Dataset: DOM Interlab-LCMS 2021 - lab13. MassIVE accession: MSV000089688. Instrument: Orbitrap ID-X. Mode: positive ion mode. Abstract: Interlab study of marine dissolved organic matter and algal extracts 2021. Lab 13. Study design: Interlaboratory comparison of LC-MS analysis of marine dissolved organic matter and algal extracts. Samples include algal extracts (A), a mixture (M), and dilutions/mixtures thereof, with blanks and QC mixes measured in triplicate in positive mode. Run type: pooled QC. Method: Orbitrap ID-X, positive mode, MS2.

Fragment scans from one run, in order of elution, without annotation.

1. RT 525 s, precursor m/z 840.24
- top (> 50 %): 470.80, 173.55, 469.80, 173.54, 452.77
- high (20–50 %): 488.83, 451.77, 471.80, 487.82
- mid (5–20 %): 141.16, 489.83, 453.78, 393.88, 298.86, 806.93, 287.28, 395.94, 219.79, 167.69, 190.15, 169.77, 210.83

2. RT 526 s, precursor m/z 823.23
- top (> 50 %): 145.19, 319.54, 325.44
- high (20–50 %): 127.16, 320.55, 173.54
- mid (5–20 %): 97.12, 163.22, 326.44, 360.61, 273.49, 301.51, 146.20, 481.76, 255.46, 289.38, 109.14
- low (≤ 5 %): 361.61, 99.14, 271.35, 128.17, 302.52

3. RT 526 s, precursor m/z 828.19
- top (> 50 %): 828.19
- high (20–50 %): 173.54, 173.55
- mid (5–20 %): 331.01, 313.67, 193.39, 279.15, 695.60, 173.53, 486.04, 295.88, 146.85, 290.18, 279.97, 286.77, 297.26, 198.01, 155.24, 176.11, 137.60, 139.40, 140.22

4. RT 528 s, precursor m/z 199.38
- top (> 50 %): 115.09, 55.99, 138.12
- high (20–50 %): 159.12, 74.17
- mid (5–20 %): 136.08, 75.17, 177.15, 154.11, 173.54, 91.04, 97.06, 129.08, 118.08, 170.15, 132.11, 114.08
- low (≤ 5 %): 100.18, 108.06, 126.09, 90.03, 73.01

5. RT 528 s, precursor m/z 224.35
- top (> 50 %): 224.35, 114.08, 93.16
- high (20–50 %): 165.22, 160.13, 132.11, 155.14, 121.18, 183.17
- mid (5–20 %): 142.10, 79.13, 58.12, 91.14, 60.14, 73.01, 156.13, 119.17
- low (≤ 5 %): 201.17, 95.14, 57.00, 179.17, 178.13

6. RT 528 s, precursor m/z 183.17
- top (> 50 %): 114.08, 119.09
- high (20–50 %): 142.12, 101.06
- mid (5–20 %): 59.99, 132.11, 57.00, 142.10, 183.37, 73.01, 155.14, 95.15, 55.11, 173.54, 146.85
- low (≤ 5 %): 160.13, 91.04, 146.85, 146.84, 60.61, 65.10, 146.82

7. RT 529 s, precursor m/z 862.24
- top (> 50 %): 862.24, 509.83
- high (20–50 %): 686.04, 687.04, 375.42, 510.83
- mid (5–20 %): 550.90, 173.55, 551.90, 199.22, 376.43
- low (≤ 5 %): 173.54, 357.40, 95.92, 95.81, 217.25, 393.45, 119.13, 283.32, 728.42, 552.13, 761.20

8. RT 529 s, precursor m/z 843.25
- top (> 50 %): 470.80, 471.80, 472.81, 488.83
- high (20–50 %): 489.83, 490.84, 173.54, 469.80, 452.77, 453.78, 141.16
- mid (5–20 %): 487.82, 454.78, 491.84, 473.81, 159.19, 630.99, 289.54, 481.22, 836.72, 142.16, 339.61

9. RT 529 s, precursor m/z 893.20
- top (> 50 %): 718.00, 601.88, 173.54
- high (20–50 %): 624.91, 600.87, 583.85, 582.84, 623.91, 759.07
- mid (5–20 %): 716.99, 469.80, 613.89, 173.55, 248.21, 570.83, 553.80, 595.85, 507.40, 314.23, 754.93, 537.96, 189.33

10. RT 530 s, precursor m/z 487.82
- top (> 50 %): 487.82
- high (20–50 %): 173.54
- mid (5–20 %): 327.58, 173.55
- low (≤ 5 %): 127.24, 317.53, 78.15, 220.17, 454.02, 390.13, 97.26, 148.08, 189.35, 394.58, 77.03, 95.18, 75.01, 74.71

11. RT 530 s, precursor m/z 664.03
- top (> 50 %): 469.80
- high (20–50 %): 470.80, 495.76, 451.77
- mid (5–20 %): 607.99, 551.87, 487.83, 452.77, 141.16, 439.64, 146.85, 173.54, 496.76, 664.11, 609.00, 146.86, 146.86, 423.74, 253.69, 383.52, 258.73, 602.32

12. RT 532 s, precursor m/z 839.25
- top (> 50 %): 469.80, 487.83
- high (20–50 %): 451.77
- mid (5–20 %): 452.77, 141.16
- low (≤ 5 %): 439.76, 646.00, 627.98, 159.19, 433.74
